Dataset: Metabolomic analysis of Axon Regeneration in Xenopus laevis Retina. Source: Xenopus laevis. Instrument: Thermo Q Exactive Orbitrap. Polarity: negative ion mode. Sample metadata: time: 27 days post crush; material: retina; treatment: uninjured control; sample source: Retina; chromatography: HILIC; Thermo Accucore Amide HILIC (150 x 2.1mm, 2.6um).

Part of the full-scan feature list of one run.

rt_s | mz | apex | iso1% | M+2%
10 | 265.8511 | 4.1e3 | - | -
11 | 164.0040 | 4.0e4 | - | -
11 | 258.9160 | 3.8e4 | - | -
11 | 186.1030 | 3.5e4 | - | -
11 | 176.8166 | 3.4e4 | - | -
11 | 126.8799 | 3.2e4 | - | -
11 | 135.9700 | 3.0e4 | - | -
11 | 235.9259 | 2.9e4 | - | -
11 | 123.9009 | 2.9e4 | - | -
11 | 264.9346 | 2.8e4 | - | -
11 | 230.7661 | 2.8e4 | - | -
11 | 196.9465 | 2.7e4 | - | -
11 | 68.9944 | 2.7e4 | - | -
11 | 214.1346 | 2.6e4 | - | -
11 | 144.8939 | 2.5e4 | - | -
11 | 309.9584 | 2.5e4 | - | -
11 | 179.9021 | 2.4e4 | - | -
11 | 255.8221 | 2.4e4 | - | -
11 | 231.9315 | 2.3e4 | - | -
11 | 193.8150 | 2.3e4 | - | -
11 | 188.9325 | 2.2e4 | - | -
11 | 200.1188 | 2.2e4 | - | -
11 | 209.8334 | 2.1e4 | - | -
11 | 227.7935 | 2.1e4 | - | -
11 | 256.0496 | 2.0e4 | - | -
11 | 248.8870 | 2.0e4 | - | -
11 | 332.9221 | 1.9e4 | - | -
11 | 257.8193 | 1.9e4 | - | -
11 | 325.1845 | 1.8e4 | - | -
11 | 238.9315 | 1.6e4 | - | -
11 | 298.9431 | 1.5e4 | - | -
11 | 215.8681 | 1.5e4 | - | -
11 | 174.8642 | 1.4e4 | - | -
11 | 146.9650 | 1.4e4 | - | -
11 | 145.9408 | 1.3e4 | - | -
11 | 173.0844 | 1.3e4 | - | -
11 | 119.9458 | 1.2e4 | - | -
11 | 206.0124 | 1.2e4 | - | -
11 | 125.8992 | 1.2e4 | - | -
11 | 452.9232 | 1.1e4 | - | -
11 | 244.8067 | 1.0e4 | - | -
11 | 225.8970 | 1.0e4 | - | -
11 | 171.8703 | 1.0e4 | - | -
11 | 260.1405 | 9.0e3 | - | -
11 | 339.2002 | 8.8e3 | - | -
11 | 116.9274 | 8.7e3 | - | -
11 | 232.1091 | 8.6e3 | - | -
11 | 259.8163 | 8.3e3 | - | -
11 | 240.8552 | 8.0e3 | - | -
11 | 308.7696 | 8.0e3 | - | -
11 | 217.8653 | 7.8e3 | - | -
11 | 141.8671 | 7.3e3 | - | -
11 | 182.8098 | 6.2e3 | - | -
11 | 216.8767 | 5.7e3 | - | -
11 | 203.7986 | 5.7e3 | - | -
11 | 246.1247 | 5.3e3 | - | -
11 | 87.7186 | 4.3e3 | - | -
12 | 178.9766 | 3.3e4 | - | -
12 | 168.9885 | 3.3e4 | - | -
12 | 386.0748 | 3.0e4 | - | -
12 | 381.1603 | 2.9e4 | 20 | 33
12 | 105.9592 | 2.7e4 | - | -
12 | 194.9881 | 2.5e4 | - | -
12 | 344.9791 | 2.5e4 | - | -
12 | 138.0046 | 2.4e4 | - | -
12 | 294.9822 | 1.9e4 | - | -
12 | 178.8797 | 1.9e4 | - | -
12 | 789.4184 | 1.6e4 | - | -
12 | 258.9849 | 1.6e4 | - | -
12 | 118.0035 | 1.5e4 | - | -
12 | 262.9761 | 1.2e4 | - | -
12 | 328.1281 | 1.1e4 | - | -
12 | 391.1892 | 1.0e4 | - | -
12 | 312.9731 | 1.0e4 | - | -
12 | 336.0781 | 1.0e4 | - | -
12 | 259.0012 | 9.6e3 | - | -
12 | 121.0032 | 9.3e3 | - | -
12 | 171.8313 | 9.0e3 | - | -
12 | 222.0801 | 7.9e3 | - | -
12 | 174.0940 | 7.3e3 | - | -
12 | 220.8140 | 6.3e3 | - | -
12 | 418.0810 | 6.2e3 | - | -
12 | 156.8766 | 5.5e3 | - | -
12 | 87.7142 | 4.6e3 | - | -
16 | 102.9556 | 1.4e4 | - | -
16 | 179.8617 | 1.1e4 | - | -
16 | 235.9259 | 9.2e3 | - | -
16 | 118.0135 | 4.4e3 | - | -
16 | 635.6291 | 2.5e3 | - | -
17 | 128.9585 | 2.3e4 | - | -
17 | 172.0833 | 3.6e3 | - | -
17 | 325.8333 | 2.9e3 | - | -
17 | 98.9478 | 1.9e3 | - | -
18 | 105.9592 | 1.0e4 | - | -
18 | 169.8344 | 4.7e3 | - | -
18 | 352.8539 | 3.6e3 | - | -
18 | 247.8902 | 3.4e3 | - | -
18 | 156.0558 | 3.3e3 | - | -
18 | 163.8461 | 3.0e3 | - | -
18 | 203.8438 | 2.3e3 | - | -
21 | 134.8677 | 2.6e3 | - | -
24 | 187.8605 | 1.4e4 | - | -
25 | 224.8032 | 4.5e3 | - | -
27 | 158.8699 | 2.4e3 | - | -
29 | 137.0080 | 2.0e4 | - | -
29 | 193.8149 | 9.4e3 | - | -
29 | 92.9268 | 1.8e3 | - | -
30 | 180.9723 | 2.7e4 | - | -
30 | 128.9585 | 1.7e4 | - | -
30 | 248.9604 | 1.7e4 | - | -
30 | 316.9480 | 1.2e4 | - | -
30 | 129.9748 | 7.8e3 | - | -
30 | 138.0045 | 7.2e3 | - | -
30 | 196.9464 | 6.9e3 | - | -
30 | 384.9356 | 5.7e3 | - | -
30 | 136.9087 | 5.6e3 | - | -
30 | 185.8651 | 5.0e3 | - | -
30 | 264.9346 | 4.9e3 | - | -
30 | 186.0013 | 4.9e3 | - | -
30 | 326.8300 | 4.8e3 | - | -
30 | 214.8795 | 4.1e3 | - | -
30 | 197.9627 | 2.0e3 | - | -
30 | 258.0465 | 1.9e3 | - | -
30 | 159.8443 | 1.8e3 | - | -
30 | 102.9008 | 1.8e3 | - | -
30 | 172.9405 | 1.7e3 | - | -
31 | 189.8574 | 3.9e4 | - | -
31 | 186.1030 | 1.4e4 | - | -
31 | 182.8960 | 9.9e3 | - | -
31 | 105.9592 | 9.5e3 | - | -
31 | 166.8324 | 8.8e3 | - | -
31 | 336.8591 | 6.5e3 | - | -
31 | 257.8192 | 6.2e3 | - | -
31 | 126.8799 | 5.1e3 | - | -
31 | 191.8545 | 4.9e3 | - | -
31 | 146.9650 | 3.4e3 | - | -
31 | 172.0911 | 3.2e3 | - | -
31 | 332.9221 | 3.2e3 | - | -
31 | 232.1090 | 2.7e3 | - | -
31 | 159.8778 | 2.5e3 | - | -
31 | 118.9296 | 2.3e3 | - | -
31 | 135.9118 | 2.2e3 | - | -
31 | 311.9557 | 1.6e3 | - | -
32 | 170.8701 | 3.6e4 | - | -
32 | 180.8990 | 3.4e4 | - | -
32 | 305.9633 | 2.7e4 | - | -
32 | 307.9608 | 2.5e4 | - | -
32 | 421.2269 | 2.3e4 | 28 | -
32 | 172.8671 | 2.2e4 | - | -
32 | 189.9310 | 1.9e4 | - | -
32 | 158.8458 | 1.9e4 | - | -
32 | 107.9926 | 1.2e4 | - | -
32 | 230.7661 | 1.1e4 | - | -
32 | 135.9700 | 1.1e4 | - | -
32 | 176.8166 | 1.0e4 | - | -
32 | 309.9584 | 9.5e3 | - | -
32 | 235.9259 | 9.5e3 | - | -
32 | 219.0965 | 9.3e3 | - | -
32 | 255.8221 | 7.0e3 | - | -
32 | 256.0495 | 6.2e3 | - | -
32 | 179.9020 | 6.0e3 | - | -
32 | 152.9245 | 5.5e3 | - | -
32 | 118.0134 | 3.4e3 | - | -
32 | 145.9408 | 3.0e3 | - | -
32 | 335.8621 | 2.8e3 | - | -
32 | 314.1125 | 2.5e3 | - | -
32 | 89.0231 | 2.2e3 | - | -
32 | 182.8993 | 1.9e3 | - | -
32 | 215.1379 | 1.4e3 | - | -
33 | 139.0009 | 3.8e4 | - | -
33 | 123.9010 | 2.7e4 | - | -
33 | 227.7935 | 2.2e4 | - | -
33 | 146.9377 | 2.1e4 | - | -
33 | 178.8148 | 1.7e4 | - | -
33 | 177.8648 | 1.4e4 | - | -
33 | 244.8067 | 1.3e4 | - | -
33 | 190.9998 | 1.2e4 | - | -
33 | 138.0045 | 1.2e4 | - | -
33 | 232.7636 | 1.1e4 | - | -
33 | 246.8050 | 1.1e4 | - | -
33 | 258.9160 | 9.8e3 | - | -
33 | 312.7313 | 9.6e3 | - | -
33 | 200.1188 | 9.6e3 | - | -
33 | 144.8927 | 9.6e3 | - | -
33 | 125.8992 | 9.2e3 | - | -
33 | 173.0843 | 8.5e3 | - | -
33 | 231.9314 | 7.3e3 | - | -
33 | 236.0868 | 7.0e3 | - | -
33 | 310.7334 | 6.0e3 | - | -
33 | 391.1891 | 6.0e3 | - | -
33 | 125.8980 | 5.5e3 | - | -
33 | 112.9823 | 5.3e3 | - | -
33 | 234.7613 | 5.2e3 | - | -
33 | 594.3222 | 4.5e3 | - | -
33 | 146.8909 | 4.1e3 | - | -
33 | 160.8670 | 3.7e3 | - | -
33 | 127.8962 | 3.6e3 | - | -
33 | 172.0833 | 3.6e3 | - | -
33 | 182.9879 | 3.5e3 | - | -
33 | 345.1835 | 3.5e3 | - | -
33 | 146.9074 | 3.3e3 | - | -
33 | 248.8024 | 3.2e3 | - | -
33 | 387.0782 | 2.9e3 | - | -
33 | 246.1247 | 2.8e3 | - | -
33 | 197.9225 | 2.6e3 | - | -
33 | 269.7460 | 2.4e3 | - | -
33 | 160.8684 | 2.0e3 | - | -
33 | 352.0728 | 1.9e3 | - | -
33 | 139.8960 | 1.9e3 | - | -
33 | 265.7501 | 1.9e3 | - | -
33 | 231.8291 | 1.9e3 | - | -
33 | 287.0782 | 1.6e3 | - | -
33 | 238.0929 | 1.6e3 | - | -
33 | 318.0871 | 1.6e3 | - | -
34 | 163.9849 | 2.0e3 | - | -
35 | 173.0907 | 2.9e4 | - | -
35 | 180.9886 | 2.2e3 | - | -
35 | 162.8653 | 1.4e3 | - | -
36 | 87.7184 | 2.0e3 | - | -
37 | 179.8617 | 7.0e3 | - | -
37 | 189.8920 | 2.1e3 | - | -
37 | 789.4694 | 1.9e3 | - | -
37 | 196.8522 | 1.9e3 | - | -
38 | 68.9944 | 1.5e4 | - | -
38 | 171.8299 | 4.3e3 | - | -
39 | 248.9605 | 3.9e4 | - | -
39 | 421.2270 | 3.8e4 | 28 | -
39 | 305.9634 | 3.7e4 | - | -
39 | 128.9586 | 3.5e4 | - | -
39 | 307.9609 | 3.1e4 | - | -
39 | 142.8957 | 3.0e4 | - | -
39 | 146.9377 | 2.9e4 | - | -
39 | 189.9310 | 2.7e4 | - | -
39 | 316.9481 | 1.9e4 | - | -
39 | 176.8167 | 1.8e4 | - | -
39 | 182.8961 | 1.7e4 | - | -
39 | 235.9260 | 1.7e4 | - | -
39 | 214.1346 | 1.6e4 | - | -
39 | 258.9160 | 1.5e4 | - | -
39 | 126.8800 | 1.3e4 | - | -
39 | 192.9283 | 1.2e4 | - | -
39 | 298.9431 | 1.2e4 | - | -
39 | 178.9766 | 1.2e4 | - | -
39 | 144.8940 | 1.1e4 | - | -
39 | 196.9465 | 1.1e4 | - | -
39 | 309.9585 | 1.1e4 | - | -
39 | 102.9557 | 1.1e4 | - | -
39 | 179.9021 | 9.7e3 | - | -
39 | 384.9358 | 9.0e3 | - | -
39 | 257.8193 | 8.7e3 | - | -
39 | 188.9326 | 8.3e3 | - | -
39 | 98.9056 | 7.8e3 | - | -
39 | 170.9435 | 7.7e3 | - | -
39 | 128.8770 | 7.5e3 | - | -
39 | 214.8796 | 7.1e3 | - | -
39 | 264.9346 | 7.0e3 | - | -
39 | 148.9516 | 6.2e3 | - | -
39 | 87.0022 | 6.1e3 | - | -
39 | 154.9228 | 5.8e3 | - | -
39 | 452.9234 | 5.7e3 | - | -
39 | 108.9345 | 5.3e3 | - | -
39 | 250.8842 | 5.2e3 | - | -
39 | 207.9182 | 5.0e3 | - | -
39 | 158.8700 | 4.9e3 | - | -
39 | 146.9650 | 4.9e3 | - | -
39 | 217.8652 | 4.8e3 | - | -
39 | 168.8748 | 4.5e3 | - | -
39 | 229.7908 | 4.4e3 | - | -
39 | 300.0968 | 4.0e3 | - | -
39 | 110.9327 | 3.9e3 | - | -
39 | 166.0038 | 3.9e3 | - | -
39 | 260.1406 | 3.4e3 | - | -
39 | 100.9038 | 3.3e3 | - | -
39 | 257.9191 | 3.2e3 | - | -
39 | 156.8766 | 2.3e3 | - | -
39 | 159.8860 | 2.3e3 | - | -
39 | 265.7502 | 1.9e3 | - | -
39 | 87.7153 | 1.8e3 | - | -
39 | 94.9238 | 1.6e3 | - | -
39 | 102.9009 | 1.4e3 | - | -
40 | 100.9027 | 2.4e3 | - | -
40 | 245.9887 | 2.0e3 | - | -
40 | 87.7131 | 1.5e3 | - | -
41 | 142.8957 | 2.2e4 | - | -
41 | 178.8148 | 1.9e4 | - | -
41 | 186.0014 | 7.8e3 | - | -
41 | 152.9245 | 6.8e3 | - | -
41 | 238.9316 | 4.7e3 | - | -
41 | 308.7695 | 3.7e3 | - | -
41 | 306.7726 | 3.4e3 | - | -
41 | 210.8837 | 3.2e3 | - | -
41 | 194.8551 | 3.1e3 | - | -
41 | 117.0182 | 2.9e3 | - | -
41 | 352.8539 | 2.6e3 | - | -
41 | 316.7266 | 2.5e3 | - | -
41 | 81.9769 | 2.4e3 | - | -
43 | 107.9927 | 1.7e4 | - | -
43 | 178.9037 | 3.9e3 | - | -
45 | 789.4284 | 1.8e3 | - | -
46 | 158.8458 | 2.7e4 | - | -
46 | 193.8150 | 1.6e4 | - | -
46 | 314.7292 | 6.3e3 | - | -
46 | 158.8700 | 3.8e3 | - | -
46 | 227.8942 | 2.0e3 | - | -
46 | 277.1307 | 1.6e3 | - | -
47 | 164.0040 | 1.5e4 | - | -
47 | 190.9999 | 1.3e4 | - | -
47 | 198.8078 | 7.4e3 | - | -
47 | 267.7482 | 2.5e3 | - | -
47 | 87.7170 | 2.1e3 | - | -
48 | 214.8796 | 8.3e3 | - | -
48 | 325.8333 | 4.7e3 | - | -
48 | 141.8671 | 4.2e3 | - | -
48 | 180.8780 | 3.2e3 | - | -
48 | 119.9459 | 3.2e3 | - | -
48 | 197.9627 | 2.1e3 | - | -
48 | 87.7164 | 1.9e3 | - | -
49 | 253.7727 | 4.3e3 | - | -
49 | 87.7188 | 1.9e3 | - | -
51 | 163.8387 | 3.9e4 | - | -
51 | 180.9724 | 3.6e4 | - | -
51 | 232.7637 | 3.2e4 | - | -
51 | 230.7661 | 3.1e4 | - | -
51 | 257.8192 | 3.0e4 | - | -
51 | 255.8222 | 3.0e4 | - | -
51 | 128.9585 | 2.9e4 | - | -
51 | 146.9377 | 2.9e4 | - | -
51 | 189.9310 | 2.6e4 | - | -
51 | 137.0081 | 2.6e4 | - | -
51 | 196.8108 | 2.2e4 | - | -
51 | 182.8961 | 2.1e4 | - | -
51 | 135.9700 | 2.1e4 | - | -
51 | 258.9160 | 1.9e4 | - | -
51 | 178.8798 | 1.9e4 | - | -
51 | 128.8770 | 1.8e4 | - | -
51 | 200.8050 | 1.5e4 | - | -
51 | 316.9481 | 1.4e4 | - | -
51 | 191.8546 | 1.4e4 | - | -
51 | 336.8591 | 1.4e4 | - | -
51 | 129.9748 | 1.3e4 | - | -
51 | 136.9088 | 1.3e4 | - | -
51 | 102.9556 | 1.2e4 | - | -
51 | 203.7986 | 1.1e4 | - | -
51 | 248.8870 | 1.0e4 | - | -
51 | 164.0039 | 1.0e4 | - | -
51 | 326.8301 | 9.4e3 | - | -
51 | 144.9908 | 9.2e3 | - | -
51 | 236.7586 | 9.1e3 | - | -
51 | 488.0750 | 8.0e3 | - | -
51 | 225.8970 | 7.3e3 | - | -
51 | 161.8490 | 7.3e3 | - | -
51 | 185.8651 | 7.2e3 | - | -
51 | 259.8163 | 7.0e3 | - | -
51 | 203.8439 | 7.0e3 | - | -
51 | 218.8168 | 7.0e3 | - | -
51 | 316.8013 | 6.8e3 | - | -
51 | 159.8443 | 6.8e3 | - | -
51 | 220.8139 | 6.7e3 | - | -
51 | 241.7579 | 6.6e3 | - | -
51 | 145.9408 | 6.6e3 | - | -
51 | 490.0719 | 6.3e3 | - | -
51 | 163.8461 | 6.0e3 | - | -
51 | 159.8779 | 5.8e3 | - | -
51 | 255.7706 | 5.8e3 | - | -
51 | 183.8477 | 5.6e3 | - | -
51 | 181.8993 | 5.2e3 | - | -
51 | 194.9238 | 4.7e3 | - | -
51 | 318.7983 | 4.6e3 | - | -
51 | 204.7911 | 4.5e3 | - | -
51 | 206.7885 | 3.9e3 | - | -
51 | 249.9423 | 3.6e3 | - | -
51 | 125.8719 | 3.6e3 | - | -
51 | 161.8749 | 3.6e3 | - | -
51 | 177.8441 | 3.6e3 | - | -
51 | 168.8355 | 3.5e3 | - | -
51 | 182.8993 | 3.2e3 | - | -
51 | 298.7407 | 3.2e3 | - | -
51 | 208.7861 | 2.9e3 | - | -
51 | 116.9274 | 2.7e3 | - | -
51 | 173.8675 | 2.5e3 | - | -
51 | 160.0065 | 2.1e3 | - | -
51 | 192.9321 | 1.8e3 | - | -
52 | 234.7614 | 2.2e4 | - | -
55 | 195.8036 | 2.2e3 | - | -
56 | 170.8703 | 3.2e4 | - | -
58 | 180.9724 | 3.7e4 | - | -
58 | 421.2269 | 3.5e4 | 20 | -
58 | 126.8799 | 2.9e4 | - | -
58 | 224.8031 | 2.7e4 | - | -
58 | 189.8574 | 2.7e4 | - | -
58 | 189.9310 | 2.5e4 | - | -
58 | 146.9377 | 2.5e4 | - | -
58 | 138.8591 | 2.5e4 | - | -
58 | 325.1845 | 2.2e4 | 23 | -
58 | 137.0081 | 2.2e4 | - | -
58 | 68.9944 | 2.0e4 | - | -
58 | 231.9315 | 1.9e4 | - | -
58 | 128.8770 | 1.9e4 | - | -
58 | 265.1481 | 1.5e4 | 21 | -
58 | 136.9088 | 1.3e4 | - | -
